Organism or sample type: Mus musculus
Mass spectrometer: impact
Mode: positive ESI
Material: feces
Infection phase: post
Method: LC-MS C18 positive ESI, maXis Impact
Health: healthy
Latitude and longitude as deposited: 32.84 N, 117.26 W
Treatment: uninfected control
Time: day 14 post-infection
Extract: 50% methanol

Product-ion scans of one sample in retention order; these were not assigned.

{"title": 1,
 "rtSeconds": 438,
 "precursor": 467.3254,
 "mzs": [81.0780, 149.1001, 151.0809, 152.0815, 194.1319, 261.1817, 295.1684, 317.2483, 318.2520, 319.2546, 357.2321, 381.2368, 465.2999],
 "intensities": [2, 14, 6, 3, 6, 2, 2, 100, 20, 5, 3, 2, 23]}

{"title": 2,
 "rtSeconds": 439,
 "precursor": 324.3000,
 "mzs": [62.0670, 67.0606, 69.0768, 79.0598, 81.0753, 82.0789, 83.0918, 91.0600, 93.0751, 95.0908, 96.0937, 97.0695, 97.1068, 98.0659, 105.0506, 105.0750, 107.0901, 109.1059, 119.0903, 121.1051, 123.1216, 130.0919, 133.1057, 135.1209, 137.1374, 147.1209, 149.1370, 161.1380, 163.1504, 175.1512, 177.1684, 245.2304, 263.2410, 293.2159, 306.2823, 307.2676],
 "intensities": [15, 22, 11, 18, 74, 7, 13, 13, 30, 100, 8, 7, 8, 10, 5, 21, 28, 47, 16, 19, 18, 6, 24, 14, 12, 14, 15, 19, 7, 8, 4, 6, 10, 10, 73, 30]}

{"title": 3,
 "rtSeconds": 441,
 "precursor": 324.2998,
 "mzs": [62.0671, 67.0611, 69.0764, 79.0603, 81.0754, 82.0795, 83.0912, 91.0595, 93.0748, 95.0908, 96.0935, 97.0710, 97.1071, 98.0645, 105.0493, 105.0753, 107.0900, 109.1057, 119.0896, 121.1056, 123.1204, 133.1056, 135.1218, 137.1354, 147.1223, 149.1369, 151.1171, 161.1370, 163.1522, 175.1524, 186.2248, 245.2294, 263.2412, 293.2133, 306.2830, 307.2694],
 "intensities": [24, 37, 17, 26, 92, 10, 12, 26, 34, 100, 8, 17, 10, 12, 10, 29, 21, 59, 21, 19, 18, 24, 12, 9, 21, 17, 6, 15, 9, 13, 21, 8, 17, 5, 95, 32]}

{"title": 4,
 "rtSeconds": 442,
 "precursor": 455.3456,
 "mzs": [95.0902, 109.1049, 115.0409, 123.1219, 133.1070, 149.1009, 149.1372, 161.1387, 165.0938, 187.1527, 363.2919, 453.2913],
 "intensities": [15, 8, 100, 9, 14, 11, 12, 12, 14, 12, 17, 10]}

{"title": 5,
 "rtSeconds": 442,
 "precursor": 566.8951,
 "mzs": [59.0553, 87.0491, 99.0854, 103.0440, 115.0812, 117.0963, 118.0976, 131.0716, 132.1072, 147.0711, 157.1083, 157.1261, 161.1292, 165.0949, 175.1364, 176.1407, 186.1256, 205.1064, 230.1333, 233.1788, 255.1600, 313.2019, 361.1861, 371.2410, 389.2515, 419.2270, 477.2697, 533.3477, 533.8517, 535.3123, 540.3470, 540.8661],
 "intensities": [11, 21, 16, 32, 23, 100, 19, 16, 19, 22, 24, 19, 11, 77, 92, 12, 11, 12, 11, 34, 16, 22, 28, 19, 16, 35, 33, 20, 13, 19, 27, 21]}

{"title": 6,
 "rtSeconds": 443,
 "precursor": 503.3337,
 "mzs": [81.0367, 103.0809, 117.0952, 121.1059, 124.1246, 131.0762, 132.0770, 201.0993, 230.1243, 307.1445, 331.2118, 389.2576, 403.2324, 447.2931, 467.3122, 467.7158, 467.8163, 468.3142, 468.8171, 500.3835, 501.3492, 501.3835],
 "intensities": [4, 5, 8, 5, 4, 20, 8, 6, 7, 5, 4, 6, 5, 10, 100, 5, 78, 23, 5, 7, 21, 16]}

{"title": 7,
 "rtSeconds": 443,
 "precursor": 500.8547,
 "mzs": [103.0807, 117.0962, 122.0300, 131.0754, 132.0779, 175.1373, 252.1499, 259.1477, 288.1643, 313.2003, 327.1780, 331.2106, 345.1872, 385.2289, 390.2546, 403.2352, 447.2927, 461.2707, 467.3109, 467.8110, 468.3173, 497.3635, 498.3710, 499.2780, 499.3415],
 "intensities": [4, 11, 4, 32, 7, 9, 4, 6, 4, 4, 4, 6, 5, 4, 4, 5, 5, 5, 100, 52, 9, 4, 9, 6, 19]}

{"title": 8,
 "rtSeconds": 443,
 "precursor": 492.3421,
 "mzs": [103.0800, 117.0967, 131.0747, 132.0757, 155.0121, 165.0957, 175.1359, 189.1187, 327.1818, 345.1952, 389.2486, 403.2325, 461.2827],
 "intensities": [11, 14, 100, 14, 10, 9, 7, 6, 14, 6, 13, 14, 9]}

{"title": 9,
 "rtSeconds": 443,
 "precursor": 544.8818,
 "mzs": [81.0361, 87.0483, 99.0852, 103.0446, 108.0907, 117.0954, 157.1285, 161.0854, 175.1370, 179.1000, 313.1971, 317.1597, 331.2149, 357.1870, 371.2433, 375.2021, 389.2531, 433.2409, 434.2491, 487.2775, 491.2825, 507.2594, 511.3290, 511.8513, 518.3434, 518.8568, 523.3326, 543.3670],
 "intensities": [17, 40, 43, 49, 18, 100, 63, 33, 96, 22, 37, 24, 21, 20, 19, 36, 28, 33, 24, 17, 48, 18, 30, 22, 46, 26, 22, 58]}

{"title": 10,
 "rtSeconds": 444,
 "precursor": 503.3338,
 "mzs": [95.0919, 103.0817, 117.0975, 119.0895, 122.0302, 131.0740, 201.1000, 331.2156, 389.2528, 467.3102, 467.7398, 467.8131, 468.3145, 501.3570],
 "intensities": [6, 13, 6, 6, 10, 49, 13, 5, 6, 100, 6, 67, 31, 26]}

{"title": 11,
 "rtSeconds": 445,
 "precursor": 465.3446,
 "mzs": [81.0747, 149.0994, 149.1370, 151.0792, 159.1217, 161.1349, 165.0589, 165.0944, 189.1311, 313.2227, 317.2513, 381.2763, 427.3621, 463.3068],
 "intensities": [18, 62, 19, 32, 17, 19, 17, 100, 26, 20, 21, 20, 15, 21]}

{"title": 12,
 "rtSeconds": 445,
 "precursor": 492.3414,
 "mzs": [95.0903, 103.0800, 131.0752, 147.1196, 149.1032, 159.1208, 165.0965, 327.1823, 345.1889, 489.3228],
 "intensities": [21, 26, 100, 25, 27, 21, 50, 48, 23, 24]}

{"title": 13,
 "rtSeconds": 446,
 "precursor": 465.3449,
 "mzs": [109.1065, 125.1371, 135.1212, 149.0989, 150.0979, 151.0823, 165.0581, 165.0945, 166.0975, 189.1254, 205.1248, 381.2786, 413.3456, 427.3598, 428.3159, 463.3000],
 "intensities": [9, 7, 6, 17, 7, 7, 9, 100, 19, 11, 7, 8, 10, 16, 7, 7]}

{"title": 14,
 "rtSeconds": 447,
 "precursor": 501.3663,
 "mzs": [87.0511, 117.0964, 131.0758, 146.0646, 165.0965, 208.1012, 337.2740, 467.3134, 467.8117, 498.3324, 498.3623, 499.2833, 499.3742],
 "intensities": [13, 15, 39, 13, 14, 14, 27, 60, 32, 19, 24, 16, 100]}

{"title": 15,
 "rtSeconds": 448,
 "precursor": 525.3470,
 "mzs": [117.0609, 117.0987, 175.1364, 184.0789, 233.1740, 255.1624, 313.1959, 331.2072, 389.2177, 447.2568, 496.3294, 496.8298, 505.3049, 506.3702],
 "intensities": [25, 49, 55, 100, 24, 38, 37, 30, 97, 55, 96, 53, 72, 23]}

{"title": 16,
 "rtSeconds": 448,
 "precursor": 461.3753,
 "mzs": [95.0884, 109.1067, 117.0760, 131.0908, 135.1224, 137.1026, 137.1365, 149.1018, 149.1384, 151.0809, 159.1209, 163.1142, 165.0956, 166.0980, 177.0947, 189.1376, 191.1084, 203.1067, 205.1271, 425.3510, 427.3566, 443.3491, 459.3047],
 "intensities": [4, 5, 3, 3, 7, 5, 4, 16, 4, 6, 3, 4, 100, 13, 5, 3, 5, 4, 16, 5, 3, 4, 5]}

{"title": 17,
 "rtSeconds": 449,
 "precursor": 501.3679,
 "mzs": [87.0481, 117.0950, 131.0732, 151.0815, 157.1269, 208.0996, 467.3098, 467.8210, 498.3659, 499.3771],
 "intensities": [21, 26, 36, 13, 14, 15, 28, 16, 19, 100]}

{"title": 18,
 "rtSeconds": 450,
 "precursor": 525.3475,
 "mzs": [117.0576, 117.0961, 131.0744, 175.1362, 184.0782, 233.1758, 331.1724, 331.2124, 371.2396, 389.2159, 447.2534, 447.2925, 448.2589, 496.3288, 496.8322, 497.3342, 505.2996, 522.3304, 523.3596],
 "intensities": [61, 96, 45, 66, 85, 32, 76, 49, 39, 100, 68, 33, 39, 73, 67, 40, 62, 31, 33]}

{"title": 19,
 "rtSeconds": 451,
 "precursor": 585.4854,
 "mzs": [95.0901, 97.1046, 107.0904, 109.1043, 119.0902, 121.1051, 123.1206, 131.0748, 133.1072, 135.1216, 137.1368, 147.1209, 149.1337, 151.1138, 161.1375, 165.0960, 165.1319, 173.1346, 175.1454, 179.1442, 217.1990, 235.2110, 243.2147, 253.2172, 261.2254, 262.2302, 279.2356, 280.2389, 297.2446, 298.2485, 315.2605, 547.3495, 547.8543, 567.4650, 583.3575, 583.8622],
 "intensities": [10, 4, 3, 8, 4, 8, 10, 23, 4, 8, 5, 6, 5, 3, 9, 6, 4, 4, 5, 4, 11, 8, 8, 8, 21, 5, 100, 22, 23, 9, 3, 12, 6, 10, 40, 26]}

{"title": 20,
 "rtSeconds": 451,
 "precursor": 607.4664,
 "mzs": [103.0443, 103.0787, 115.0817, 117.0959, 131.0754, 141.0239, 165.0949, 166.0986, 167.1062, 175.1378, 189.1157, 233.1769, 293.2127, 337.1841, 337.2375, 338.2428, 430.3853, 569.3198, 569.3644, 569.8666, 605.3747, 605.8716],
 "intensities": [4, 5, 3, 6, 22, 2, 100, 11, 3, 3, 3, 4, 4, 4, 65, 16, 3, 3, 5, 5, 37, 26]}

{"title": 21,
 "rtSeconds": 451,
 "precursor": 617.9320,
 "mzs": [87.0483, 99.0848, 103.0456, 103.0800, 115.0795, 117.0955, 131.0741, 132.0769, 133.0890, 163.1022, 175.1360, 176.1415, 203.1096, 230.1242, 233.1800, 321.2401, 520.2809, 540.0087, 558.0183, 584.3869, 584.8799, 585.3868, 585.8827, 591.9028, 615.3962, 615.4246],
 "intensities": [11, 14, 7, 9, 9, 79, 100, 8, 12, 10, 33, 8, 7, 7, 13, 12, 7, 8, 12, 52, 49, 13, 7, 7, 9, 11]}

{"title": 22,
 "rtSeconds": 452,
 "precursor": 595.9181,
 "mzs": [59.0563, 87.0524, 99.0841, 103.0810, 115.0814, 117.0956, 131.0741, 132.0809, 140.0737, 147.1212, 151.0806, 161.1378, 175.1359, 233.1765, 313.2015, 337.2601, 371.2403, 419.2333, 462.2715, 477.2774, 478.2700, 562.3731, 562.8738, 563.3790, 569.3806, 593.3403, 593.3895, 594.3617],
 "intensities": [9, 10, 8, 24, 11, 89, 100, 9, 9, 8, 8, 11, 38, 29, 12, 12, 8, 18, 16, 11, 9, 81, 46, 11, 17, 16, 12, 11]}

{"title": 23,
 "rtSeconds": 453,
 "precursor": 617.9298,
 "mzs": [87.0499, 99.0849, 103.0428, 103.0768, 108.0915, 115.0777, 117.0956, 131.0757, 133.0934, 137.1132, 157.1265, 175.1370, 176.1400, 186.1290, 233.1775, 234.1797, 255.1678, 291.2229, 313.2033, 347.1653, 455.9890, 463.2628, 521.2957, 540.0065, 558.0114, 584.3773, 584.8872, 591.9041, 614.4031, 615.3788],
 "intensities": [19, 14, 14, 9, 17, 8, 100, 31, 9, 9, 19, 65, 14, 10, 25, 9, 9, 15, 15, 10, 9, 14, 14, 17, 12, 32, 25, 10, 11, 16]}

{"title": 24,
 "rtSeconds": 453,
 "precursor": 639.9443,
 "mzs": [81.0341, 87.0493, 99.0850, 103.0457, 108.0917, 117.0951, 118.1007, 131.0755, 133.0911, 157.1255, 158.0786, 165.0962, 175.1373, 186.1290, 233.1783, 235.1225, 291.2156, 313.1945, 333.1608, 389.2542, 390.2519, 391.1955, 447.2962, 606.4003, 613.3989, 613.9127, 623.3667, 624.3701, 636.4225, 636.9217, 637.3684, 637.4212],
 "intensities": [13, 21, 22, 22, 12, 100, 12, 38, 17, 20, 19, 42, 94, 19, 39, 21, 16, 16, 18, 18, 11, 19, 13, 17, 14, 16, 16, 10, 50, 44, 12, 17]}

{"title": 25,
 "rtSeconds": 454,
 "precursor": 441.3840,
 "mzs": [93.0746, 95.0909, 107.0904, 109.1054, 111.0848, 119.0918, 121.1064, 123.1211, 131.0900, 133.1063, 135.1213, 137.1378, 145.1062, 147.1216, 149.1365, 159.1227, 161.1371, 163.1529, 165.0953, 173.1383, 175.1528, 177.1686, 187.1512, 189.1683, 201.1677, 203.1830, 215.1838, 217.1987, 219.1779, 221.1932, 229.1991, 233.1931, 247.2086, 257.2298, 269.2296, 423.3627],
 "intensities": [21, 71, 31, 41, 16, 30, 47, 33, 23, 53, 68, 20, 35, 46, 42, 25, 48, 75, 100, 22, 51, 36, 23, 40, 34, 55, 39, 22, 22, 27, 34, 20, 26, 16, 22, 52]}

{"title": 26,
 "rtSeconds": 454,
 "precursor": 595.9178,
 "mzs": [87.0481, 99.0845, 103.0423, 103.0802, 108.0903, 115.0806, 117.0959, 131.0766, 137.1106, 147.0690, 157.1284, 175.0590, 175.1387, 186.1273, 233.1790, 255.1606, 291.2199, 303.1440, 313.2037, 331.2136, 361.1849, 419.2262, 420.2332, 457.3331, 462.2686, 477.2650, 478.2720, 487.3335, 535.3098, 562.3696, 562.8773, 569.3800, 569.8806, 592.3966, 593.3485, 594.3577],
 "intensities": [11, 25, 19, 10, 19, 12, 100, 24, 8, 10, 10, 8, 70, 8, 35, 10, 12, 9, 13, 11, 20, 27, 11, 9, 10, 17, 14, 8, 12, 12, 10, 14, 9, 11, 26, 13]}

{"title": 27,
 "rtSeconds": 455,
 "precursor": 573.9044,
 "mzs": [59.0580, 87.0493, 99.0856, 101.1000, 103.0446, 103.0804, 108.0903, 115.0820, 117.0963, 118.0983, 119.0746, 131.0748, 157.1270, 161.0870, 175.1373, 176.1396, 186.1263, 233.1782, 253.2198, 255.1556, 291.2189, 313.2068, 375.2020, 429.2891, 433.2402, 491.2825, 540.3627, 540.8688, 547.3634, 547.8742, 549.3163, 550.3337],
 "intensities": [16, 31, 17, 9, 32, 12, 21, 31, 100, 12, 10, 21, 27, 14, 94, 21, 17, 15, 11, 13, 12, 19, 16, 9, 17, 17, 36, 10, 23, 17, 14, 11]}

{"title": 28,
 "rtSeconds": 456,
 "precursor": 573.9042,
 "mzs": [81.0387, 87.0501, 99.0877, 103.0446, 108.0918, 115.0812, 117.0961, 121.1086, 131.0752, 137.1118, 151.1521, 157.1266, 161.0859, 175.1373, 186.1294, 197.1222, 233.1799, 235.2094, 253.2189, 276.0705, 313.2068, 317.1620, 375.2037, 389.2539, 429.2796, 433.2451, 487.3315, 491.2833, 540.3598, 547.3122, 547.3650, 547.8728, 549.3248, 550.3277, 570.3785],
 "intensities": [11, 22, 17, 21, 11, 11, 100, 10, 9, 10, 10, 28, 20, 49, 11, 9, 35, 9, 12, 10, 13, 13, 24, 16, 9, 29, 9, 12, 14, 10, 26, 10, 11, 12, 9]}

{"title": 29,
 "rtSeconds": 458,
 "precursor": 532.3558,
 "mzs": [115.0828, 117.0950, 131.0750, 189.1192, 223.1320, 255.1572, 259.1403, 403.2332, 447.2899, 461.2771, 462.2762, 496.3334, 496.8358, 497.3319, 505.3433, 519.3074],
 "intensities": [6, 8, 33, 6, 10, 5, 8, 7, 7, 8, 5, 100, 59, 22, 6, 6]}

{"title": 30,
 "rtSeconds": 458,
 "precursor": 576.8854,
 "mzs": [87.0500, 99.0862, 103.0451, 108.0906, 115.0823, 117.0743, 117.0963, 118.0980, 151.1126, 157.1281, 175.1368, 217.2013, 226.0854, 233.1762, 235.2075, 253.2176, 255.1595, 276.0702, 313.1994, 317.1646, 331.2098, 371.2453, 375.1995, 389.2549, 433.2430, 447.3014, 491.2881, 492.2843, 547.3624, 547.8692, 549.3293, 550.3313],
 "intensities": [38, 25, 80, 25, 53, 18, 100, 22, 18, 24, 77, 24, 19, 25, 24, 19, 36, 42, 28, 22, 23, 19, 41, 38, 60, 20, 78, 17, 43, 41, 45, 22]}

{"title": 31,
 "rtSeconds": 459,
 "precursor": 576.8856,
 "mzs": [81.0355, 87.0509, 99.0875, 103.0455, 117.0957, 175.1376, 235.2078, 253.2203, 276.0668, 313.2054, 317.1506, 371.2416, 375.2011, 433.2412, 447.2901, 491.2916, 547.3568, 549.3244],
 "intensities": [24, 22, 25, 35, 100, 61, 25, 19, 37, 19, 25, 21, 51, 50, 19, 39, 34, 54]}

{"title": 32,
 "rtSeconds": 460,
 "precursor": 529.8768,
 "mzs": [87.0501, 103.0800, 117.0953, 131.0759, 175.1342, 189.1192, 233.1777, 496.3319, 496.8327, 497.3373, 527.2750],
 "intensities": [11, 13, 33, 36, 15, 14, 11, 100, 51, 13, 14]}

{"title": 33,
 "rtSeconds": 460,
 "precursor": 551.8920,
 "mzs": [87.0494, 99.0859, 117.0599, 117.0954, 133.0905, 175.1013, 175.1342, 233.1788, 313.2014, 331.1777, 371.2375, 389.2183, 389.2624, 447.2595, 505.3040, 518.3492, 525.3539, 525.8464],
 "intensities": [22, 19, 13, 100, 15, 21, 47, 13, 21, 22, 14, 26, 15, 17, 24, 16, 79, 17]}

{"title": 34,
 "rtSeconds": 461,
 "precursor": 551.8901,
 "mzs": [87.0499, 89.0631, 95.0890, 99.0848, 117.0590, 117.0948, 131.0732, 133.0909, 157.1195, 175.1023, 175.1387, 177.1152, 233.1784, 313.2001, 331.1731, 331.2137, 389.2114, 389.2534, 429.2898, 447.2603, 448.2570, 487.3234, 505.2994, 506.3120, 525.3486, 525.8531, 526.3563],
 "intensities": [36, 18, 21, 29, 34, 100, 24, 17, 24, 23, 69, 21, 34, 23, 32, 25, 54, 42, 21, 49, 17, 25, 52, 21, 100, 46, 21]}

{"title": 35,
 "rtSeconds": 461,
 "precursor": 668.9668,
 "mzs": [89.0641, 103.0802, 117.0970, 131.0743, 157.1241, 175.1364, 193.1185, 219.1586, 222.1358, 247.1535, 327.1801, 501.3037, 635.4198, 635.9261, 636.4161, 665.4344, 667.3824],
 "intensities": [8, 30, 37, 100, 9, 24, 13, 7, 9, 11, 8, 7, 41, 19, 11, 13, 19]}

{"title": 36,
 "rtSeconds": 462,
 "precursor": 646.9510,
 "mzs": [89.0635, 103.0806, 117.0961, 131.0756, 132.0794, 133.0894, 175.1379, 189.1158, 233.1746, 279.2333, 333.2460, 403.2252, 461.2768, 613.4085, 613.9036, 614.4061, 643.4266, 645.3765],
 "intensities": [9, 11, 28, 100, 9, 7, 16, 15, 5, 6, 8, 5, 5, 35, 19, 9, 7, 5]}

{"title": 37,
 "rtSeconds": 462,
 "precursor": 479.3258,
 "mzs": [89.0660, 133.0921, 165.0962, 283.1844, 326.1873, 327.1938, 395.2587],
 "intensities": [50, 66, 80, 41, 27, 100, 92]}

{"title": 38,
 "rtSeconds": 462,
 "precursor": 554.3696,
 "mzs": [89.0654, 117.0589, 117.0962, 131.0733, 133.0896, 157.1107, 175.0984, 175.1378, 313.1695, 313.2024, 331.1678, 331.2086, 389.2133, 389.2493, 429.2807, 447.2567, 505.2966, 506.2972, 525.3553, 525.8505, 526.3561],
 "intensities": [32, 90, 100, 27, 32, 39, 25, 82, 37, 52, 39, 52, 57, 40, 44, 74, 72, 47, 77, 59, 27]}

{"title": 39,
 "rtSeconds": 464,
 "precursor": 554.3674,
 "mzs": [81.0755, 117.0958, 131.0752, 175.1374, 234.1828, 313.2025, 331.1743, 389.2092, 389.2539, 447.2585, 505.3049, 525.3551],
 "intensities": [31, 100, 45, 65, 32, 57, 37, 50, 33, 45, 31, 53]}

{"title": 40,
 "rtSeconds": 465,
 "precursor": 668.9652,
 "mzs": [81.0370, 87.0486, 89.0660, 99.0850, 103.0426, 108.0924, 115.0801, 117.0961, 131.0742, 133.0924, 137.1113, 157.1064, 157.1253, 175.1377, 177.1155, 233.1778, 253.1311, 291.2210, 311.1666, 331.2065, 389.2476, 391.2018, 449.2413, 565.3227, 571.4626, 635.9137, 642.4283, 642.9404, 665.4396, 665.9399, 666.4488, 667.4146],
 "intensities": [9, 12, 10, 21, 13, 18, 11, 100, 27, 13, 17, 10, 33, 81, 10, 46, 9, 20, 11, 9, 24, 10, 23, 11, 9, 13, 10, 11, 33, 25, 10, 12]}
